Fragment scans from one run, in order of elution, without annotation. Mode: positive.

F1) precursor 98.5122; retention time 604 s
• 97.0094   426
• 96.0088   843
• 90.9463   156
• 90.0070   52
• 89.0019   32
• 88.9523   45
• 88.0255   36
• 88.0045   319
• 87.0256   39
• 87.0042   999
• 86.0018   36
• 82.9984   35
• 78.9984   42
• 77.9990   145

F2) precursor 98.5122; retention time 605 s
• 97.0096   117
• 96.0095   999
• 95.0122   45
• 90.9468   31
• 88.0245   29
• 88.0047   50
• 87.0042   759
• 86.0055   51
• 77.9956   34

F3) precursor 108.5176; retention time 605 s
• 105.0151   103
• 96.0095   879
• 95.0111   37
• 90.9478   23
• 87.0040   999
• 86.0057   71
• 77.9997   48

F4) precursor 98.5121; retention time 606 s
• 97.0100   57
• 96.0093   999
• 95.0122   35
• 90.9469   49
• 87.0041   800
• 77.9976   49

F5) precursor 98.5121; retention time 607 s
• 97.0099   52
• 96.0095   977
• 95.0117   43
• 90.9479   54
• 88.0051   35
• 87.0043   999
• 86.0067   43
• 77.9995   69

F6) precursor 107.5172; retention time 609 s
• 105.0289   80
• 104.0175   122
• 101.0135   61
• 97.9522   59
• 96.0095   547
• 95.0110   346
• 93.0245   115
• 90.9007   56
• 89.9547   40
• 88.9386   133
• 87.0036   307
• 86.0069   999
• 77.0016   147

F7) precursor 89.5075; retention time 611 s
• 88.0032   35
• 87.0041   999
• 86.0047   25
• 77.9971   69

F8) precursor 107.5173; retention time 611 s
• 105.0126   119
• 102.0260   227
• 99.9470   65
• 98.0173   151
• 97.0283   198
• 96.0096   574
• 95.0119   999
• 94.9790   144
• 93.0199   400
• 90.9437   97
• 90.9008   54
• 87.0045   494
• 86.0049   887
• 85.0054   159

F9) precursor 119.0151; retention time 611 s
• 116.0095   170
• 113.9626   379
• 108.0157   104
• 107.0219   133
• 106.0344   123
• 105.9318   147
• 97.9942   99
• 97.0314   194
• 97.0152   142
• 96.0092   999
• 94.9433   109
• 89.9605   213
• 89.9404   109
• 87.0059   123

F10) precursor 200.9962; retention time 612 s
• 179.9858   187
• 177.9804   999
• 159.9681   397
• 153.9590   157
• 149.9914   213
• 147.9713   168
• 146.9622   296
• 143.9990   172
• 133.9902   251
• 131.9736   382
• 124.9566   142
• 115.9789   236
• 105.9551   198
• 89.9667   266

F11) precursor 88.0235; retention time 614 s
• 86.0075   999
• 81.9339   307
• 77.9981   261

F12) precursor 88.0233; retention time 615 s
• 85.0523   481
• 79.0168   388
• 78.0002   999

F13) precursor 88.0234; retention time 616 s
• 86.5083   999

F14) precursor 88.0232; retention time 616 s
• 88.0222   999
• 86.0074   624
• 85.9966   749

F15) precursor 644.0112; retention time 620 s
• 644.0085   999
• 611.7039   111
• 589.8901   123
• 503.7965   104
• 502.2379   123
• 466.1769   127
• 441.7610   119
• 438.7748   108
• 435.9131   131
• 427.4117   104
• 420.8848   104
• 338.8395   108
• 284.9031   146
• 206.9684   119

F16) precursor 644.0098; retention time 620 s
• 644.0086   999
• 547.7029   129
• 467.8499   210
• 448.5107   124
• 403.4412   120
• 374.9325   134
• 364.8210   139
• 358.7914   120
• 358.3367   120
• 344.7954   177
• 323.8625   158
• 197.1323   153
• 112.0439   177
• 100.0786   158

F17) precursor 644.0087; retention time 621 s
• 644.0084   999
• 560.7475   125
• 529.9940   106
• 513.3564   125
• 510.8643   139
• 464.7926   130
• 386.8436   116
• 378.8664   116
• 359.4420   130
• 310.9447   120
• 301.9532   102
• 229.9587   111
• 226.9140   120
• 211.1378   130

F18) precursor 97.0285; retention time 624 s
• 97.0275   114
• 88.0045   63
• 87.0572   47
• 87.0037   999
• 77.9957   92

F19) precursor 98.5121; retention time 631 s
• 96.0093   846
• 92.1296   44
• 87.0037   999
• 82.0277   76
• 79.0168   116
• 77.9962   84

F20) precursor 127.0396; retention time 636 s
• 127.0376   999
• 118.9428   34
• 116.0266   51
• 110.0566   68
• 109.0311   125
• 102.9710   55
• 84.9582   317
• 84.0408   34
• 82.0666   44

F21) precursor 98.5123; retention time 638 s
• 96.9980   46
• 96.0091   699
• 95.1111   36
• 90.9249   34
• 87.0042   999
• 86.0072   30
• 77.9997   216

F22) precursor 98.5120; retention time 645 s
• 96.0097   999
• 87.0036   805
• 86.0069   106

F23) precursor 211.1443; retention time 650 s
• 211.1425   999
• 193.0753   52
• 185.0534   69
• 184.9968   50
• 183.1528   56
• 162.0024   47
• 154.1297   45
• 149.0218   49
• 143.9973   60
• 138.1254   97
• 114.0916   50
• 86.0981   137
• 84.9612   56
• 84.0824   70

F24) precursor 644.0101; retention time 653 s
• 644.0052   999
• 631.0017   91
• 556.7589   97
• 516.7665   94
• 501.3859   79
• 443.8101   91
• 412.0258   59
• 402.8648   103
• 374.9003   59
• 302.9112   65
• 294.8896   76
• 262.9501   71
• 242.9474   65
• 221.9945   82

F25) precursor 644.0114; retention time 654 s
• 644.0192   999
• 622.0361   98
• 535.9061   130
• 484.8353   125
• 431.7560   121
• 396.8240   102
• 371.3683   149
• 368.8319   88
• 312.3429   158
• 281.9867   116
• 241.8303   112
• 208.8592   88
• 197.1507   84
• 98.9708   112

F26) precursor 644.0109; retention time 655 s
• 644.0131   999
• 532.8807   78
• 532.0371   87
• 485.9007   118
• 445.1905   59
• 439.4130   65
• 426.9386   62
• 426.2564   65
• 412.8438   75
• 289.0938   72
• 242.8287   65
• 235.9975   115
• 211.1421   65
• 203.0715   109

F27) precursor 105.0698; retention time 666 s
• 105.0709   999
• 79.0542   143

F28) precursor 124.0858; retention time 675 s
• 124.0874   999
• 113.9682   49
• 109.0310   125
• 108.0562   61
• 106.0706   188
• 102.9493   55
• 83.9762   75
• 83.0629   119

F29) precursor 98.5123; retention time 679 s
• 96.0099   999
• 87.0026   169
• 86.9918   239

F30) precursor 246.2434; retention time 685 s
• 246.2452   999
• 242.9524   62
• 224.8815   98
• 213.9296   68
• 190.9986   68
• 188.0748   55
• 164.0237   98
• 154.0627   88
• 152.0247   68
• 140.0665   62
• 124.0796   153
• 106.0867   146
• 104.0725   62
• 88.0748   81

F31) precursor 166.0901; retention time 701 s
• 149.0582   52
• 148.0820   40
• 131.0510   85
• 125.0718   50
• 124.0842   269
• 121.0835   49
• 120.0813   999
• 107.0563   44
• 103.0526   26
• 96.0698   34
• 95.0343   26
• 84.0454   46
• 80.9458   67
• 79.0566   42

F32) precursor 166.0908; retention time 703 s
• 166.0934   657
• 149.0593   81
• 148.0843   64
• 139.0824   39
• 131.0415   53
• 125.0821   56
• 124.0861   565
• 121.0861   102
• 120.0809   999
• 108.0457   42
• 107.0598   34
• 97.0736   34
• 93.0667   30
• 83.0616   44

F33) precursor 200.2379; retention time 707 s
• 200.2397   999
• 163.0888   51
• 153.9826   62
• 123.0960   117
• 121.0685   91
• 114.9503   109
• 108.0683   80

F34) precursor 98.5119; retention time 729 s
• 97.0039   77
• 96.1313   52
• 96.0091   680
• 95.0192   108
• 90.9504   172
• 89.9419   65
• 87.0041   999
• 86.0096   138
• 77.9954   116

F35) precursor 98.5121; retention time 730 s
• 97.0076   40
• 96.0103   707
• 91.9416   35
• 88.9538   33
• 88.0052   82
• 87.0811   57
• 87.0033   999
• 86.0046   90
• 82.9981   55
• 78.0034   20
• 76.9992   22

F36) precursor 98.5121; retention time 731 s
• 97.0087   75
• 96.0101   999
• 95.0130   111
• 88.0050   142
• 87.0040   654
• 86.8985   41
• 78.0002   198

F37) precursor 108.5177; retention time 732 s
• 105.0163   89
• 104.0180   33
• 98.9385   32
• 98.0130   33
• 96.9974   45
• 96.0096   999
• 95.0106   66
• 92.0520   37
• 89.9402   64
• 88.0238   30
• 88.0054   31
• 87.0051   599
• 86.0056   100
• 77.9983   126

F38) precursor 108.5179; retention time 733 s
• 105.0134   200
• 98.0195   103
• 97.0283   77
• 96.9953   32
• 96.0097   625
• 95.0122   86
• 90.9461   59
• 90.9044   43
• 89.9772   47
• 88.0244   36
• 87.0373   47
• 87.0047   999
• 86.0090   113
• 78.0003   34

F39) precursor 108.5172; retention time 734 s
• 105.0155   147
• 100.9446   28
• 99.0162   44
• 97.0299   36
• 96.0661   40
• 96.0097   877
• 95.0122   99
• 89.9391   28
• 87.0037   999
• 86.9625   53
• 86.0044   99
• 82.9966   29
• 77.9977   130

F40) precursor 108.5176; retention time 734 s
• 105.0129   260
• 99.0154   39
• 98.9494   28
• 98.0141   48
• 97.8822   29
• 97.1228   53
• 96.0521   47
• 96.0098   903
• 95.0115   76
• 94.9818   36
• 90.9464   21
• 87.0036   999
• 86.0088   35
• 77.9972   152

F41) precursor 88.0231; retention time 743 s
• 86.0046   999

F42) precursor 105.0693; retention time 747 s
• 105.0699   999
• 103.0356   54
• 86.0149   95
• 83.9752   132

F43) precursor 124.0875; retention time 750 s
• 124.0842   999
• 117.9588   48
• 112.0409   48
• 106.0722   180
• 102.9725   120
• 90.9448   55
• 89.9298   45
• 83.0636   103

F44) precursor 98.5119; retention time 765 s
• 97.0113   86
• 96.0070   185
• 88.0229   36
• 87.0041   999
• 78.9322   60
• 77.9988   60

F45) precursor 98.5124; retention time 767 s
• 96.0090   999
• 95.0119   137
• 88.0240   255
• 87.0030   351
• 86.9852   96

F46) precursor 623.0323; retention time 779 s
• 623.0334   999
• 558.0165   239
• 540.0057   441
• 477.9916   283
• 475.9924   240
• 413.9743   217
• 393.9738   223
• 331.9559   246
• 289.9419   287
• 287.9471   240
• 247.9336   305
• 246.9237   394
• 245.9386   681
• 243.9393   202

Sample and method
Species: Escherichia coli
Instrument: maXis 4G
Preparation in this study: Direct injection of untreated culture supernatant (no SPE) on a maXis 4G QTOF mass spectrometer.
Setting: American Gut bloom isolates
Material: culture supernatant
Extract: untreated, no SPE
Method: direct injection, maXis 4G
Project: AMG Bloom Attack untreated supernatant
Accession: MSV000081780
